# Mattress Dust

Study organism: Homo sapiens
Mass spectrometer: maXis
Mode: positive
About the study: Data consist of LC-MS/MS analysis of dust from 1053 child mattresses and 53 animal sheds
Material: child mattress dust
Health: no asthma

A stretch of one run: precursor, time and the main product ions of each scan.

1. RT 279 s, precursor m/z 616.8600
mz,rel_int
133.085,100.0
177.112,71.7
393.206,41.9
481.260,36.5
525.281,33.9
569.315,33.5
349.182,29.3
449.237,25.4
261.130,24.4
437.235,24.4
166.089,23.0
101.060,19.7
581.320,19.3
614.331,19.0
145.082,18.4
526.297,18.4
613.329,17.8
188.104,17.4

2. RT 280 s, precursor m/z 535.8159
mz,rel_int
177.111,100.0
133.087,64.0
102.070,33.2
144.076,29.8

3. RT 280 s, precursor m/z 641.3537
mz,rel_int
641.354,100.0
638.348,8.2
638.850,6.9
525.289,3.9
625.344,2.6
133.086,2.5
639.348,2.5
166.089,2.4
177.115,2.3
437.237,2.3
481.256,2.2
613.340,2.1
349.182,2.1
569.311,1.9
305.159,1.9
493.260,1.9
570.311,1.7
494.274,1.7

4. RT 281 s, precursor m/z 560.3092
mz,rel_int
560.308,100.0
144.077,5.3
557.802,4.2
557.299,3.6
558.312,3.3
166.089,2.7
177.114,2.6
133.085,2.4
221.142,2.2

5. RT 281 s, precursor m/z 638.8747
mz,rel_int
133.086,100.0
525.288,67.9
569.315,59.8
437.234,54.5
481.256,52.8
349.179,38.0
537.287,35.2
144.074,34.3
581.317,34.2
625.333,33.7
393.214,32.5
438.242,30.7
217.101,30.2
405.204,28.1
166.089,27.8
493.268,25.3
582.313,23.5
613.349,23.3

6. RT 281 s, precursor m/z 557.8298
mz,rel_int
133.086,100.0
166.088,74.2
177.112,56.0
221.142,31.3
188.099,31.0
131.075,28.8

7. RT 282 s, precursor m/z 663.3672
mz,rel_int
663.368,100.0
660.858,7.4
660.358,7.0
661.358,4.9
525.285,3.3
133.087,2.8
613.338,2.2
569.313,2.1
437.233,2.0
581.313,1.8
537.288,1.6
482.265,1.5
393.208,1.5
144.077,1.4
570.312,1.4
526.293,1.3
175.097,1.3
349.184,1.3

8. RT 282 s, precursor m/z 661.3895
mz,rel_int
133.086,100.0
525.287,66.7
569.311,50.8
437.233,39.4
581.314,38.8
144.077,32.5
166.089,32.5
177.112,32.4
657.367,31.3
482.269,31.2
349.182,28.5
481.257,27.9
613.341,25.6
537.282,24.5
393.208,24.2
570.313,23.2
261.129,21.0
221.141,20.8

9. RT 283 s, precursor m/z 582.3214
mz,rel_int
582.321,100.0
579.315,5.0
133.086,4.9
144.076,4.6
166.089,4.3
579.815,3.0
178.115,2.6
580.306,2.4
122.061,2.4
199.093,1.7

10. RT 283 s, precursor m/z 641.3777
mz,rel_int
133.087,100.0
333.062,88.4
638.353,24.6
638.843,21.4
177.116,21.1
145.085,19.0
481.263,17.4
124.080,14.6
639.344,14.6
175.095,14.1
265.161,12.3

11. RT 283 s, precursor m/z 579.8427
mz,rel_int
177.112,100.0
133.085,96.5
166.090,79.9
144.076,63.2
221.139,34.1

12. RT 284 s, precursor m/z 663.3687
mz,rel_int
663.368,100.0
133.086,18.7
660.357,12.0
177.112,8.3
525.284,7.4
437.233,7.0
661.359,6.7
660.863,6.5
221.138,4.8
145.086,3.9
144.078,3.9
283.172,3.6
481.261,3.0
124.081,3.0
526.293,3.0
613.341,3.0
569.303,2.8
305.152,2.6

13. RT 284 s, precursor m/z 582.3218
mz,rel_int
582.321,100.0
133.085,7.3
579.818,6.4
579.304,5.7
177.109,4.2
166.088,3.6

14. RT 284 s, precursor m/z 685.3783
mz,rel_int
685.379,100.0
682.371,7.5
683.374,3.8
569.312,3.5
525.284,3.4
393.212,3.3
481.262,3.1
177.111,2.9
613.338,2.5
682.875,2.4
133.085,2.3
683.869,2.1
437.233,2.1
581.310,1.8
625.335,1.5
221.138,1.5
349.180,1.5
626.332,1.4

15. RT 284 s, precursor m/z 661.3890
mz,rel_int
133.087,100.0
177.112,35.7
481.255,24.4
155.096,19.7
525.281,17.8
569.322,17.3
166.086,14.4
134.092,13.4
175.092,13.0

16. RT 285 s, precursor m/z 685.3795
mz,rel_int
685.380,100.0
682.374,9.4
682.879,7.6
683.380,4.1
569.311,3.7
133.084,3.6
525.287,3.1
683.877,2.9
613.340,2.8
305.159,2.7
393.210,2.6
481.265,2.4
614.351,2.1
625.335,2.1
526.290,2.0
177.113,1.8
145.087,1.8
349.179,1.7

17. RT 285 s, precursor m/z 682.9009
mz,rel_int
133.085,100.0
481.264,46.8
437.234,46.4
525.288,45.0
144.077,44.3
537.292,40.3
177.111,39.0
569.312,35.6
625.344,31.1
613.343,29.6
526.288,28.6
393.204,28.4
482.276,26.3
669.373,25.2
145.083,22.6
670.370,22.1
233.074,21.6
349.184,20.4

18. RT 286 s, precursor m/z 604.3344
mz,rel_int
604.334,100.0
133.086,8.4
177.110,6.6
144.074,4.3
221.139,3.9
602.335,3.6
601.839,3.0

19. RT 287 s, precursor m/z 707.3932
mz,rel_int
707.393,100.0
704.384,5.1
525.286,4.7
133.085,4.6
704.885,4.3
569.310,3.8
481.261,3.2
177.110,3.0
613.340,2.7
705.392,2.6
144.075,2.4
526.291,2.3
393.208,2.1
570.314,1.9
657.365,1.9
349.182,1.8
702.389,1.8
705.887,1.6

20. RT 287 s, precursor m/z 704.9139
mz,rel_int
133.086,100.0
569.315,69.7
177.111,67.8
481.262,65.4
525.284,56.4
613.344,45.8
625.340,35.4
166.088,33.9
493.266,33.7
437.230,33.6
701.395,32.4
393.209,30.4
669.366,26.1
349.185,25.9
581.313,25.7
482.262,25.2
145.084,23.3
570.313,22.8

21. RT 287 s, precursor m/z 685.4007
mz,rel_int
682.365,100.0
133.086,90.5
177.112,63.4
657.362,55.7
525.296,54.2
155.106,46.5
437.237,46.2
683.874,40.3
131.069,39.6

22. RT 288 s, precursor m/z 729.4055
mz,rel_int
729.405,100.0
133.087,5.5
726.901,4.9
726.397,4.7
525.285,4.5
727.409,4.0
569.316,4.0
613.341,3.4
481.259,2.7
177.112,2.6
701.391,2.3
526.280,2.2
437.235,2.0
625.337,2.0
493.257,1.9
669.362,1.9
393.211,1.9
570.316,1.9

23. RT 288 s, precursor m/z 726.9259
mz,rel_int
133.085,100.0
613.339,67.8
569.309,63.9
166.089,59.8
177.111,58.1
525.290,47.0
437.229,39.6
701.394,33.8
221.139,33.7
349.182,33.3
657.366,32.7
393.207,32.5
669.367,30.7
188.103,28.0
481.259,25.1
144.077,24.0
537.280,23.1
145.085,22.3

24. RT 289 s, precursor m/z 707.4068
mz,rel_int
133.085,100.0
177.111,41.5
704.383,27.4
704.882,25.3
145.087,25.1
657.360,21.0
144.076,20.7
525.284,18.4
221.140,16.2
613.335,15.9
437.227,13.4
705.387,12.7
349.181,11.9
481.251,11.9

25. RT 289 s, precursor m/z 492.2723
mz,rel_int
133.083,100.0
277.095,92.0
233.071,78.0
481.262,69.7
437.232,59.5
255.118,50.3
321.125,47.4
405.211,40.2
361.178,39.9
177.111,37.4
207.057,36.9
139.032,36.1
144.080,32.7
449.231,32.1
479.244,29.1
189.040,28.4
419.225,27.0

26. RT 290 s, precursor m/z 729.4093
mz,rel_int
729.403,100.0
133.086,23.5
177.111,11.2
613.340,7.7
525.292,6.8
726.403,6.2
102.066,5.0
134.092,4.2
625.339,4.0
481.265,3.9
569.318,3.9
144.076,3.8
726.895,3.7
327.188,3.5
657.372,3.3
727.403,3.2
713.413,2.9
393.207,2.8

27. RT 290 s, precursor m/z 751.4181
mz,rel_int
751.417,100.0
569.312,7.0
133.085,6.1
177.111,5.8
748.411,5.3
748.913,4.7
749.409,4.0
144.076,4.0
657.362,3.8
481.263,3.6
437.232,3.4
525.286,3.3
613.335,2.9
749.918,2.4
745.415,2.4
669.366,2.3
658.364,2.0
537.287,1.9

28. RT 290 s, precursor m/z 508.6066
mz,rel_int
508.606,100.0
506.936,65.7
506.603,62.6
133.086,28.6
233.069,22.8
493.257,22.0
437.234,18.6
177.111,18.3
481.259,16.2
144.074,15.9
189.040,15.3
277.095,15.1
449.237,14.0
349.179,11.7
361.177,9.8
406.208,9.8
393.209,9.4
166.088,9.0

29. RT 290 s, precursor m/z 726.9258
mz,rel_int
133.085,100.0
177.110,67.0
613.339,30.1
525.286,27.9
349.176,26.8
569.313,26.2
481.269,24.9
625.353,20.9
657.367,19.8
438.231,18.5
482.259,18.5
166.089,18.3
145.085,17.2
570.315,15.9

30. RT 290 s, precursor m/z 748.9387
mz,rel_int
133.085,100.0
613.344,63.4
177.110,50.7
657.365,46.9
569.317,46.2
481.258,42.0
525.288,41.2
144.075,39.9
614.336,35.5
221.137,32.7
131.067,30.4
625.331,29.7
714.399,28.6
166.089,27.3
188.100,26.5
437.234,25.9
669.362,25.6
701.389,23.2
